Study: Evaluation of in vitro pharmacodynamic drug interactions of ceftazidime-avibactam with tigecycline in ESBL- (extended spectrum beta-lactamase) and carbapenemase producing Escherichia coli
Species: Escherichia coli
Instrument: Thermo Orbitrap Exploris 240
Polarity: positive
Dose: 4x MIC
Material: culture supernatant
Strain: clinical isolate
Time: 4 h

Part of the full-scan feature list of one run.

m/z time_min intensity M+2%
176.1027 10.74 4.2e6 -
203.1500 10.74 2.0e6 -
237.0901 10.74 1.1e6 -
288.1342 10.74 4.7e5 -
159.0762 10.76 3.1e6 -
198.0846 10.76 5.8e5 -
86.0962 10.77 5.7e6 -
166.0860 10.77 5.7e6 -
603.3335 10.77 2.7e6 -
259.2124 10.77 6.1e5 -
260.1870 10.79 8.0e5 -
376.1708 10.79 6.1e5 -
658.4344 10.79 4.9e5 -
311.1234 10.79 4.7e5 -
519.3856 10.80 9.2e5 -
282.1786 10.80 7.2e5 -
467.2603 10.80 5.5e5 -
175.1187 10.80 4.7e5 -
274.1871 10.82 4.4e6 -
72.0806 10.82 3.7e6 -
428.2610 10.82 1.7e6 -
260.1880 10.82 9.1e5 -
372.2367 10.82 6.8e5 -
186.6221 10.82 5.3e5 -
118.0861 10.84 4.3e6 -
84.0442 10.84 1.7e6 -
330.1768 10.85 2.0e6 -
744.3504 10.85 6.1e5 -
363.2003 10.85 5.6e5 -
562.2708 10.85 4.7e5 -
457.2399 10.87 4.4e6 -
403.2293 10.87 1.1e6 -
359.2397 10.87 7.4e5 -
118.0861 10.88 3.4e6 -
72.0806 10.88 3.3e6 -
346.1830 10.88 1.9e6 -
148.0554 10.88 1.7e6 -
414.1978 10.88 1.3e6 -
245.1130 10.88 8.6e5 -
398.2029 10.88 5.2e5 -
260.1237 10.88 4.7e5 -
267.1006 10.90 4.0e6 6
290.2092 10.90 1.1e6 -
290.1345 10.90 6.2e5 -
86.0963 10.91 4.6e6 -
343.1720 10.91 2.4e6 -
375.2234 10.91 2.0e6 -
556.3193 10.91 1.7e6 -
130.0535 10.91 1.1e6 68
297.1076 10.91 1.0e6 -
228.4165 10.91 6.5e5 -
131.0530 10.93 5.6e6 -
218.1245 10.93 4.0e6 -
149.0572 10.93 1.5e6 -
153.0770 10.93 1.4e6 -
130.0524 10.93 8.1e5 -
495.0776 10.93 6.9e5 -
230.1497 10.93 4.9e5 -
476.2821 10.94 1.6e6 -
131.0337 10.94 1.5e6 -
288.1924 10.94 1.4e6 -
290.2095 10.94 1.0e6 -
85.0282 10.94 1.0e6 -
130.0529 10.94 7.4e5 -
228.4182 10.94 6.2e5 -
148.0561 10.96 2.8e6 -
148.0652 10.96 1.4e6 -
148.0352 10.96 1.2e6 -
148.0698 10.96 7.3e5 -
451.2656 10.96 6.5e5 -
301.1502 10.96 5.0e5 -
295.1780 10.97 6.9e5 -
129.1021 10.99 2.0e6 -
84.0791 10.99 1.5e6 -
84.0806 10.99 1.4e6 -
244.1290 10.99 1.1e6 -
502.2978 10.99 9.0e5 -
65.0496 10.99 8.1e5 -
84.0804 10.99 7.6e5 -
277.1544 10.99 5.9e5 -
553.3701 10.99 4.7e5 -
261.1938 11.01 3.2e6 -
519.3857 11.01 1.2e6 -
282.1786 11.01 1.0e6 -
299.0999 11.02 1.1e6 -
177.0868 11.02 1.1e6 -
361.7005 11.02 1.0e6 -
389.2504 11.04 3.5e6 -
376.1711 11.04 1.7e6 -
456.2084 11.04 1.0e6 -
748.3723 11.04 8.8e5 -
559.3804 11.04 6.9e5 -
246.1811 11.04 6.3e5 -
499.2981 11.05 4.3e6 -
343.2336 11.05 2.2e6 -
488.3073 11.05 1.8e6 -
514.2978 11.05 8.2e5 -
546.2400 11.05 6.3e5 -
118.0861 11.07 3.9e6 -
260.1603 11.07 1.9e6 -
343.1609 11.07 1.7e6 -
415.1932 11.07 1.6e6 -
485.3077 11.07 1.2e6 -
440.2374 11.07 1.1e6 -
612.3453 11.07 1.0e6 14
568.2717 11.07 8.7e5 -
442.2291 11.07 6.4e5 -
737.3564 11.07 6.4e5 -
201.0868 11.07 6.3e5 -
458.2244 11.07 5.0e5 -
472.2873 11.07 4.8e5 -
319.1397 11.08 5.4e6 -
331.2336 11.08 4.6e6 -
458.2969 11.08 2.4e6 -
610.2819 11.08 1.5e6 -
584.2664 11.08 8.0e5 -
302.1707 11.10 3.6e6 -
446.7350 11.10 3.5e6 -
72.0806 11.10 3.4e6 -
362.1555 11.10 1.2e6 -
189.0868 11.10 6.8e5 -
357.2242 11.10 5.6e5 -
529.3337 11.10 5.2e5 -
150.0581 11.11 3.3e6 -
618.3236 11.11 3.1e6 7
446.2428 11.11 1.9e6 8
354.1148 11.11 1.7e6 -
423.2598 11.11 5.3e5 -
118.0861 11.13 4.4e6 -
499.2505 11.13 1.3e6 -
543.2401 11.13 8.9e5 -
469.2765 11.13 5.7e5 -
86.0963 11.15 5.3e6 -
412.1711 11.15 5.0e6 3
90.0548 11.15 2.3e6 -
120.0806 11.15 1.7e6 -
389.2391 11.15 1.4e6 -
324.1185 11.15 9.4e5 -
473.2824 11.15 5.5e5 -
147.1126 11.15 5.3e5 -
166.0861 11.16 5.8e6 -
70.0650 11.16 3.9e6 -
150.0581 11.16 3.1e6 -
190.1184 11.16 2.8e6 -
390.2114 11.16 1.5e6 -
260.2073 11.16 7.0e5 -
173.0919 11.16 6.8e5 -
625.2935 11.16 6.1e5 -
242.1861 11.18 1.9e6 -
603.3339 11.18 1.7e6 9
354.1769 11.18 8.0e5 -
260.1893 11.18 6.6e5 -
779.4146 11.18 5.4e5 -
368.1463 11.18 5.3e5 -
490.2979 11.18 5.1e5 -
612.2983 11.19 4.9e5 -
90.0548 11.21 2.0e6 -
70.0650 11.22 3.8e6 -
375.2235 11.22 3.4e6 -
274.2124 11.22 2.1e6 -
575.3980 11.22 6.4e5 -
289.2000 11.24 3.2e6 -
310.1844 11.24 4.9e5 -
207.0974 11.25 5.9e5 -
369.2493 11.25 5.4e5 -
625.3406 11.27 5.5e6 5
376.1712 11.27 3.5e6 -
387.1872 11.27 1.6e6 10
225.1232 11.27 9.2e5 -
690.4021 11.27 7.7e5 -
72.0806 11.28 3.4e6 -
313.1742 11.28 2.7e6 -
201.0868 11.28 2.3e6 -
90.0548 11.28 2.1e6 -
317.2180 11.28 2.1e6 -
342.1769 11.30 3.6e6 -
334.1795 11.30 2.4e6 -
604.2817 11.30 1.1e6 -
665.3607 11.30 6.6e5 -
410.1642 11.30 6.0e5 -
375.2059 11.31 2.1e6 7
388.1825 11.31 9.9e5 -
667.3514 11.31 8.0e5 -
240.0979 11.31 7.1e5 -
611.2854 11.31 4.9e5 -
601.3408 11.33 1.8e6 -
584.3394 11.33 1.6e6 6
746.3820 11.33 1.3e6 9
641.3759 11.33 1.3e6 8
375.2348 11.33 1.2e6 -
321.1919 11.33 9.3e5 -
383.2263 11.33 5.9e5 -
156.1493 11.34 6.4e5 -
472.2034 11.36 6.3e5 -
558.3238 11.38 2.7e6 5
463.2031 11.38 5.0e5 -
255.1338 11.38 4.7e5 -
90.0548 11.39 2.1e6 -
486.2917 11.39 1.7e6 -
218.1134 11.39 1.5e6 -
